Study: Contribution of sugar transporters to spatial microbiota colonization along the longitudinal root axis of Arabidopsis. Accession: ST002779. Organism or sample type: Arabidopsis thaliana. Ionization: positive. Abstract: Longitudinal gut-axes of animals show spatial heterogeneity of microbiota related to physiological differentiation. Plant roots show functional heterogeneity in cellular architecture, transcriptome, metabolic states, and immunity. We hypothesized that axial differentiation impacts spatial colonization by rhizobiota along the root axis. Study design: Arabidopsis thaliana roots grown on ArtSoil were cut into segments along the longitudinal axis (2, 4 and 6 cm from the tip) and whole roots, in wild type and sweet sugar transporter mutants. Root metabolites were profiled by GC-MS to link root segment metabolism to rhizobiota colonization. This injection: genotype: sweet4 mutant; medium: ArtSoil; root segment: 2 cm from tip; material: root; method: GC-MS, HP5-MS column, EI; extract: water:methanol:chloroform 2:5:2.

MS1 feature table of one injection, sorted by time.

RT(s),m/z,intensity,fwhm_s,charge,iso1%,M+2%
1411,484.4,2.8e3,2,-,-,-
1411,139.1,2.6e3,3,-,-,-
1411,215.1,1.9e3,2,-,-,-
1411,143.0,1.8e3,3,-,-,-
1411,351.3,1.6e3,2,-,-,-
1411,175.0,1.3e3,4,-,-,-
1411,185.0,1.3e3,2,-,-,-
1411,171.0,1.1e3,2,-,-,-
1411,394.3,3.6e3,2,1,39,14
1411,213.1,2.1e3,2,-,-,-
1411,379.3,1.9e3,2,-,-,-
1411,271.1,1.4e3,3,-,-,-
1411,121.0,2.5e3,3,-,-,-
1411,157.0,1.8e3,4,-,-,-
1411,109.0,2.5e3,3,-,-,-
1411,485.4,1.3e3,2,1,36,-
1419,63.0,1.3e3,151,-,-,-
1420,361.1,1.5e3,2,-,-,-
1420,393.2,2.1e3,2,-,-,-
1420,321.1,1.3e3,2,-,-,-
1420,450.2,1.1e3,2,-,-,-
1421,145.0,1.8e3,3,-,-,-
1421,297.1,2.1e3,3,-,-,-
1422,296.1,3.5e3,2,-,-,-
1422,401.0,2.9e3,3,1,38,-
1422,415.0,2.8e3,3,1,44,-
1422,295.1,1.0e4,2,-,-,-
1422,503.2,5.8e3,3,1,51,-
1422,369.1,5.0e3,2,1,37,28
1422,342.0,3.3e3,3,-,-,-
1422,399.0,1.2e3,2,-,-,-
1422,417.0,1.2e3,3,-,-,-
1422,324.9,2.3e3,4,1,36,-
1422,505.1,2.1e3,3,1,45,24
1422,339.0,1.3e3,3,-,-,-
1422,279.0,1.9e3,3,-,-,-
1422,219.0,1.3e3,4,-,-,-
1423,165.8,1.3e3,10,-,-,-
1435,116.0,2.0e3,3,-,-,-
1435,101.0,1.9e3,3,-,-,-
1435,301.2,1.5e3,2,-,-,-
1435,132.0,4.6e3,3,-,-,-
1435,201.1,4.0e3,2,-,-,-
1435,122.0,3.7e3,2,-,-,-
1435,156.0,3.2e3,5,-,-,-
1435,218.1,2.8e3,3,-,-,-
1435,141.0,2.4e3,2,-,-,-
1435,178.0,2.1e3,7,-,-,-
1435,216.1,1.9e3,2,-,-,-
1435,182.1,1.9e3,2,-,-,-
1435,153.1,1.6e3,3,-,-,-
1435,98.0,1.6e3,4,-,-,-
1435,180.0,1.2e3,5,-,-,-
1435,202.1,1.1e3,3,-,-,-
1435,85.1,1.1e4,2,-,-,-
1435,91.0,1.0e4,2,-,-,-
1435,213.1,9.6e3,2,-,-,-
1435,173.1,8.6e3,2,-,-,-
1435,123.1,7.5e3,2,-,-,-
1435,83.1,7.4e3,3,-,-,-
1435,146.1,7.2e3,2,-,-,-
1435,203.1,7.0e3,2,-,-,-
1435,134.0,6.7e3,3,-,-,-
1435,471.4,6.6e3,2,1,46,12
1435,157.1,6.5e3,2,-,-,-
1435,155.0,6.3e3,2,-,-,-
1435,215.1,6.0e3,2,-,-,-
1435,189.1,5.9e3,2,-,-,-
1435,106.0,4.7e3,3,-,-,-
1435,247.2,4.3e3,2,1,26,-
1435,171.1,4.3e3,2,-,-,-
1435,199.1,4.3e3,2,-,-,-
1435,162.1,4.0e3,2,-,-,-
1435,99.1,3.7e3,2,-,-,-
1435,185.1,3.7e3,2,-,-,-
1435,214.1,3.6e3,2,-,-,-
1435,245.2,3.5e3,2,1,29,-
1435,197.1,3.5e3,3,-,-,-
1435,261.2,3.5e3,2,1,24,-
1435,136.1,3.5e3,2,-,-,-
1435,205.1,3.3e3,3,-,-,-
1435,174.1,3.3e3,2,-,-,-
1435,354.3,3.1e3,2,-,-,-
1435,82.0,3.1e3,3,-,-,-
1435,118.0,2.9e3,3,-,-,-
1435,164.1,2.7e3,2,-,-,-
1435,228.1,2.6e3,2,-,-,-
1435,139.1,2.6e3,2,-,-,-
1435,241.1,2.5e3,2,-,-,-
1435,181.0,2.5e3,3,-,-,-
1435,89.0,2.5e3,18,-,-,-
1435,231.1,2.5e3,2,-,-,-
1435,302.2,2.4e3,2,-,-,-
1435,234.2,2.2e3,2,-,-,-
1435,172.1,2.2e3,2,-,-,-
1435,200.1,2.1e3,2,-,-,-
1435,183.0,2.0e3,3,-,-,-
1435,233.2,2.0e3,2,-,-,-
1435,395.4,1.8e3,2,-,-,-
1435,243.1,1.2e3,2,-,-,-
